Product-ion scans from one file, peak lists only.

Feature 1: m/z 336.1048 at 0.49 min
(178.9453,12)
(179.9641,7)
(197.9736,32)
(216.7687,4)
(216.7893,8)
(304.2624,3)
(336.1049,100)

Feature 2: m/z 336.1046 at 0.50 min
(57.8977,13)
(101.9496,21)
(179.9638,27)
(185.0487,14)
(197.9743,100)
(220.1162,18)
(336.1038,20)

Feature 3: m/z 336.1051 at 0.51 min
(108.1158,4)
(178.9462,10)
(179.9635,11)
(197.1759,5)
(197.9743,59)
(215.9837,5)
(336.1050,100)

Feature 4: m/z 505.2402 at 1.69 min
(50.0072,36)
(170.8133,41)
(203.0540,42)
(220.1086,69)
(395.9878,53)
(505.2397,100)

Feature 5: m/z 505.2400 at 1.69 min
(73.9981,87)
(87.1077,100)
(299.1959,99)
(352.9364,100)

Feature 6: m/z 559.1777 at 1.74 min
(215.0505,1)
(308.0853,1)
(322.1019,12)
(349.1251,7)
(421.1103,3)
(427.1211,1)
(439.1362,4)
(469.1471,5)
(529.1608,1)
(559.1779,100)

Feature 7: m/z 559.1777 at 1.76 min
(85.9687,79)
(161.0581,94)
(163.0598,85)
(220.1151,94)
(379.8633,93)
(425.8733,98)
(425.9380,100)

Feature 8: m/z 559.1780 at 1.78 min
(82.9996,1)
(96.9225,1)
(211.8381,1)
(215.0370,8)
(286.2581,1)
(304.2405,2)
(322.1014,11)
(349.1242,6)
(397.1242,2)
(421.1115,4)
(427.1214,4)
(439.1351,2)
(469.1471,5)
(559.1774,100)

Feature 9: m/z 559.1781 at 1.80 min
(51.8937,46)
(76.0581,45)
(78.0232,49)
(116.9735,48)
(220.1278,100)
(224.2438,49)
(322.1029,54)
(322.2296,52)
(559.1741,59)

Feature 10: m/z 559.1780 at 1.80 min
(215.0411,24)
(304.2394,4)
(322.1019,7)
(397.1258,14)
(559.1783,100)

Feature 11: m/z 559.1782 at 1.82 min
(90.9279,62)
(108.1436,57)
(220.1204,100)
(363.0998,70)
(555.3693,63)

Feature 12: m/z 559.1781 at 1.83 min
(215.0418,74)
(247.7484,8)
(304.2442,14)
(349.1223,9)
(559.1783,100)
